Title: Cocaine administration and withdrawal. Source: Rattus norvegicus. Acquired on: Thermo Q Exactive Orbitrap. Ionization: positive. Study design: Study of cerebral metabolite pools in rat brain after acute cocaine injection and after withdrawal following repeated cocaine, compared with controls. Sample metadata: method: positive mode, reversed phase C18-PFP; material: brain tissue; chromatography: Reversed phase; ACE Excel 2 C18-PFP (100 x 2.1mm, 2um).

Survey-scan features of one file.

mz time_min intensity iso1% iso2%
147.1 3.97 8.7e4 - -
469.1 3.97 4.4e4 - -
318.2 3.97 4.3e4 - -
536.0 3.97 4.2e4 - -
526.3 3.97 3.8e4 - -
527.2 3.97 3.8e4 - -
319.2 3.97 3.4e4 - -
821.4 3.98 6.7e4 70 -
894.6 3.98 5.4e4 76 -
317.3 3.98 4.9e4 - -
516.5 3.98 4.1e4 - -
817.0 3.98 3.6e4 - -
901.6 3.98 3.3e4 71 -
836.5 3.98 7.0e4 - -
854.2 3.98 4.8e4 - -
808.3 3.98 4.7e4 - -
855.5 3.98 4.3e4 - -
814.3 3.98 4.0e4 53 -
811.7 3.98 3.8e4 - -
886.9 3.98 3.8e4 - -
902.3 3.98 3.7e4 - -
819.9 3.98 3.6e4 - -
813.3 3.98 3.2e4 - -
220.1 3.99 1.3e5 - -
305.2 3.99 5.4e4 - -
179.3 3.99 4.6e4 - -
483.7 3.99 3.9e4 - -
843.5 3.99 3.6e4 - -
225.1 3.99 3.2e4 - -
763.5 4.00 3.9e4 - -
836.0 4.00 3.8e4 49 -
797.6 4.00 3.5e4 - -
898.7 4.00 3.4e4 - -
258.1 4.00 3.2e4 - -
146.2 4.01 5.9e4 - -
546.9 4.01 5.3e4 - -
538.3 4.01 4.0e4 45 -
548.4 4.01 3.9e4 53 -
556.0 4.02 1.1e5 - -
242.0 4.02 5.1e4 - -
298.2 4.02 3.3e4 - -
95.8 4.04 1.2e5 - -
768.3 4.04 1.0e5 29 27
776.4 4.04 7.8e4 - -
568.9 4.04 7.3e4 - -
391.2 4.04 7.0e4 - -
570.3 4.04 6.2e4 - -
374.3 4.04 4.5e4 - -
786.0 4.04 3.4e4 - -
803.1 4.04 3.4e4 - -
790.4 4.04 3.4e4 - -
773.9 4.05 1.5e5 - -
936.8 4.05 8.3e4 - -
775.8 4.05 7.4e4 - -
428.3 4.05 6.2e4 42 -
92.7 4.05 5.1e4 - -
788.5 4.05 4.2e4 - -
782.7 4.05 3.7e4 - -
246.2 4.05 3.7e4 - -
802.4 4.05 3.6e4 - -
789.6 4.05 3.5e4 - -
808.3 4.05 3.3e4 - -
978.8 4.05 3.2e4 - -
958.9 4.06 8.0e4 51 25
936.2 4.06 5.7e4 70 -
970.0 4.06 4.3e4 69 -
788.9 4.06 3.8e4 - -
972.2 4.06 3.5e4 - -
980.9 4.07 7.5e4 72 -
956.7 4.07 6.7e4 - -
578.5 4.07 5.6e4 - -
965.9 4.07 3.3e4 62 -
903.3 4.07 3.1e4 - -
526.3 4.07 9.6e4 22 -
405.6 4.07 7.2e4 32 26
981.4 4.07 5.7e4 - -
590.8 4.07 4.2e4 - -
863.2 4.07 4.2e4 - -
592.4 4.07 3.9e4 - -
977.6 4.07 3.4e4 - -
599.5 4.08 1.5e5 - -
916.8 4.08 8.7e4 27 -
764.3 4.08 4.7e4 - -
764.9 4.08 3.5e4 - -
956.5 4.08 3.1e4 - -
951.2 4.09 5.3e4 - -
907.5 4.10 7.0e4 - -
949.1 4.10 4.9e4 52 -
363.1 4.10 4.1e4 - -
929.6 4.10 3.8e4 - -
816.1 4.10 5.1e4 - -
301.2 4.10 3.8e4 - -
995.7 4.10 3.2e4 - -
420.4 4.11 1.4e5 19 22
129.2 4.11 7.0e4 - -
300.2 4.11 4.7e4 - -
854.2 4.11 3.2e4 - -
766.0 4.11 3.7e4 - -
623.8 4.11 3.3e4 - -
194.5 4.12 9.1e4 - -
613.0 4.12 5.5e4 - -
170.2 4.12 4.6e4 - -
302.1 4.12 4.1e4 - -
156.1 4.12 3.4e4 - -
848.5 4.13 8.2e4 48 -
859.4 4.13 3.3e4 - -
304.1 4.13 3.1e4 - -
644.1 4.14 8.1e4 - -
194.1 4.14 5.1e4 - -
939.4 4.14 4.1e4 - -
858.1 4.14 3.7e4 - -
931.8 4.14 3.2e4 90 -
435.1 4.14 1.5e5 - -
909.7 4.14 8.9e4 - -
848.8 4.14 8.8e4 - -
818.8 4.14 7.3e4 - -
842.4 4.14 5.6e4 32 -
834.7 4.14 5.2e4 68 -
855.4 4.14 5.2e4 56 -
817.9 4.14 4.4e4 - -
326.2 4.14 4.3e4 - -
925.7 4.14 4.1e4 - -
634.8 4.14 4.1e4 - -
751.5 4.14 3.9e4 - -
831.4 4.14 3.9e4 - -
423.7 4.14 3.7e4 - -
816.5 4.14 3.4e4 - -
429.4 4.14 3.3e4 - -
750.8 4.15 1.2e5 - -
745.4 4.15 1.1e5 46 -
845.9 4.15 9.8e4 - -
955.7 4.15 9.1e4 38 -
820.4 4.15 5.3e4 - -
208.1 4.15 5.0e4 - -
922.8 4.15 4.7e4 69 -
921.6 4.15 4.6e4 - -
735.2 4.15 4.4e4 - -
926.7 4.15 4.4e4 79 -
831.9 4.15 4.3e4 - -
870.3 4.15 4.1e4 - -
819.3 4.15 3.7e4 - -
866.9 4.15 3.7e4 - -
929.7 4.15 3.5e4 74 -
851.0 4.15 3.2e4 - -
894.1 4.16 8.9e4 68 -
874.1 4.16 8.5e4 24 30
981.3 4.16 7.8e4 43 -
914.0 4.16 7.4e4 64 -
879.6 4.16 6.2e4 - -
820.9 4.16 5.6e4 - -
888.2 4.16 5.4e4 56 -
844.3 4.16 4.6e4 - -
881.6 4.16 4.4e4 - -
873.3 4.16 4.2e4 - -
836.5 4.16 3.7e4 - -
862.8 4.16 3.7e4 77 -
796.4 4.16 3.5e4 - -
975.3 4.17 1.0e5 44 -
665.6 4.17 1.1e5 - -
666.2 4.17 5.1e4 - -
916.0 4.17 4.7e4 - -
432.6 4.17 4.4e4 - -
438.4 4.17 3.7e4 34 -
656.9 4.17 3.6e4 - -
444.1 4.17 3.4e4 - -
832.8 4.17 3.4e4 - -
735.4 4.18 8.5e4 53 -
426.4 4.18 4.3e4 40 -
445.1 4.18 3.5e4 - -
347.3 4.18 3.3e4 - -
729.9 4.19 5.8e4 - -
346.2 4.19 5.5e4 - -
919.7 4.19 4.4e4 68 -
459.7 4.19 3.7e4 48 -
963.5 4.19 3.2e4 - -
316.2 4.19 3.1e4 - -
996.0 4.20 8.1e4 - -
466.2 4.20 4.9e4 - -
458.8 4.20 4.3e4 - -
943.0 4.20 4.2e4 - -
453.1 4.20 3.7e4 - -
214.1 4.20 3.6e4 - -
944.8 4.20 3.5e4 - -
678.9 4.20 3.2e4 - -
687.6 4.21 8.5e4 - -
995.5 4.21 7.3e4 - -
785.7 4.21 3.1e4 - -
996.5 4.21 7.7e4 41 -
884.6 4.21 6.4e4 - -
946.4 4.21 6.2e4 89 -
852.5 4.21 5.8e4 - -
851.5 4.21 5.7e4 - -
826.7 4.21 4.7e4 - -
959.7 4.21 3.3e4 - -
941.3 4.22 1.0e5 63 -
814.1 4.22 6.7e4 36 -
473.4 4.22 6.5e4 - -
467.7 4.22 6.3e4 - -
948.4 4.22 6.3e4 - -
224.2 4.22 5.9e4 - -
